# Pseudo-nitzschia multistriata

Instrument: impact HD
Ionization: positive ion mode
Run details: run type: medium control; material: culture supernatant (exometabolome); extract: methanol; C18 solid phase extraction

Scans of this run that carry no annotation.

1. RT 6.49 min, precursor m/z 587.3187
# Mass	I(rel)
123.006	3.2
137.025	1.3
139.041	2.4
142.903	2.4
165.022	1.2
165.078	1.5
179.037	1.5
181.056	4.0
183.074	1.3
195.073	1.5
197.048	2.1
209.053	4.1
209.088	1.6
217.052	1.3
224.071	1.2
225.048	1.3
237.087	3.2
239.066	1.3
251.110	1.9
253.121	1.9
265.119	1.3
281.118	1.6
307.134	1.3
325.151	1.2
329.144	3.4
351.165	1.2
415.189	1.2
431.222	1.2
467.363	5.2
468.368	1.2
531.371	1.3
558.021	1.2
585.298	1.9
585.332	2.5
585.492	1.5
587.320	100.0

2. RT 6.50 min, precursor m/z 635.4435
# Mass	I(rel)
228.088	3.1
243.114	11.8
244.117	1.8
261.126	0.8
377.273	0.6
563.347	1.0
578.371	2.7
579.378	2.2
580.385	0.8
605.396	2.4
606.399	0.9
620.420	9.3
621.422	4.3
622.426	1.0
632.351	1.0
633.343	1.0
635.444	100.0

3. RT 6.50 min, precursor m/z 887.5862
# Mass	I(rel)
195.110	2.7
278.172	3.3
635.370	35.6
636.375	15.5
637.379	2.9
666.428	3.7
692.446	5.4
775.458	7.4
776.463	3.6
830.514	87.6
831.517	53.8
832.524	18.0
887.586	100.0

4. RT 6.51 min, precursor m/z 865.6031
# Mass	I(rel)
109.061	15.0
111.040	3.3
125.060	4.6
139.041	17.3
149.099	14.6
151.115	22.1
153.059	6.1
167.113	18.5
195.112	100.0
196.114	13.7
399.279	7.4

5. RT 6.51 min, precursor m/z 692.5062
# Mass	I(rel)
80.003	75.3
81.008	7.2
83.015	67.7
84.036	8.0
89.016	7.9
123.004	17.2
137.024	11.8
151.041	15.0
165.060	100.0
166.064	18.8
197.050	11.8
221.129	45.6
223.073	7.2
225.102	21.6
226.108	8.1
237.085	6.4
267.143	8.5
271.102	7.2
277.064	8.0
281.174	39.7
311.172	6.5
333.135	21.8
334.142	7.6
337.240	10.1
351.172	8.8
357.139	7.5
377.273	10.0
379.164	8.5
389.200	10.6
392.298	43.8
393.302	10.4
617.466	38.0
651.436	18.1
689.422	6.3
689.517	17.0
690.509	8.4

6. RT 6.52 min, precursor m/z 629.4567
# Mass	I(rel)
123.003	6.4
165.061	20.1
166.069	4.9
193.058	5.7
197.052	4.4
221.130	6.4
225.108	4.0
237.092	3.0
255.084	3.4
281.173	5.0
309.160	4.6
311.131	3.7
329.144	5.8
333.137	3.1
337.166	7.3
337.239	4.6
338.168	3.2
377.272	6.3
392.296	9.7
393.232	34.9
394.236	9.9
449.298	100.0
450.303	33.1
451.306	5.3
499.313	4.9
511.389	7.1
555.383	21.1
556.384	10.3
611.442	5.4
612.452	3.7
627.386	3.4

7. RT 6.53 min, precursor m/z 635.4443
# Mass	I(rel)
123.005	1.0
181.052	0.6
211.070	0.7
228.088	3.0
237.088	0.8
243.115	15.2
244.118	2.1
261.125	1.0
283.095	0.5
307.138	0.6
329.147	0.5
335.170	0.5
389.238	0.5
417.267	0.6
563.350	0.7
564.349	0.6
578.375	1.9
579.375	2.0
580.378	0.6
605.398	2.7
606.404	1.1
620.422	8.7
621.421	4.4
622.433	0.9
632.351	4.2
633.346	3.4
633.452	1.4
635.444	100.0

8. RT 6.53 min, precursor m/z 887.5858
# Mass	I(rel)
123.005	3.0
139.037	3.3
177.060	3.9
195.070	2.7
195.114	4.0
197.051	2.9
217.083	2.8
221.097	3.3
223.071	3.0
228.135	3.1
251.069	4.3
269.118	3.2
275.255	2.7
278.180	6.1
381.168	2.7
485.269	2.8
613.332	4.7
619.388	5.6
635.372	38.1
636.378	8.9
637.360	4.0
685.436	2.8
692.452	3.8
693.438	5.6
749.469	2.8
775.454	6.6
776.482	3.5
793.570	10.8
794.575	3.6
829.500	3.6
830.514	87.1
831.519	40.8
832.518	15.7
885.165	3.3
885.592	8.4
887.586	100.0

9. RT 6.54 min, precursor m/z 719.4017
# Mass	I(rel)
108.041	4.4
211.066	1.3
323.131	1.7
354.183	1.2
383.140	1.3
439.199	6.5
495.261	35.5
496.263	7.1
551.327	36.0
552.330	8.5
599.449	2.2
607.391	33.2
608.394	11.0
609.397	1.1
631.337	1.5
635.442	1.2
663.456	17.3
664.454	4.9
717.386	1.3
719.402	100.0

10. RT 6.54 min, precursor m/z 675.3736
# Mass	I(rel)
113.024	1.2
123.006	1.8
125.022	1.3
182.053	1.1
193.057	1.0
195.071	1.8
197.052	1.4
201.060	1.0
235.074	1.2
251.105	1.2
267.103	1.4
295.133	1.1
297.113	1.3
313.146	1.0
321.118	1.1
323.153	1.4
327.135	1.3
329.141	1.6
353.153	1.1
357.141	1.0
403.190	1.2
495.264	5.2
551.327	3.8
555.431	2.2
556.436	1.0
587.310	1.4
595.416	1.3
607.391	3.7
635.444	4.5
636.447	2.9
663.456	1.7
672.611	2.1
673.376	1.4
673.529	1.0
673.593	1.0
675.376	100.0

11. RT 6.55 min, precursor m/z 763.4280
# Mass	I(rel)
98.034	0.8
100.071	0.7
102.086	15.5
103.092	1.0
123.006	2.6
123.044	0.9
153.107	1.6
179.037	1.0
181.056	0.8
197.055	2.3
209.052	0.8
223.072	0.8
309.150	1.0
311.129	1.0
349.175	0.9
385.169	0.8
401.172	0.8
417.201	0.8
439.192	0.8
473.291	0.8
487.234	0.8
495.258	3.8
551.322	4.8
552.328	1.3
607.392	5.5
608.393	2.2
643.466	1.1
644.474	0.7
663.460	2.8
664.461	1.4
675.374	0.7
676.373	1.3
677.367	0.7
760.577	0.9
761.388	0.8
763.428	100.0

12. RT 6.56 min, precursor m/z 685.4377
# Mass	I(rel)
685.438	100.0
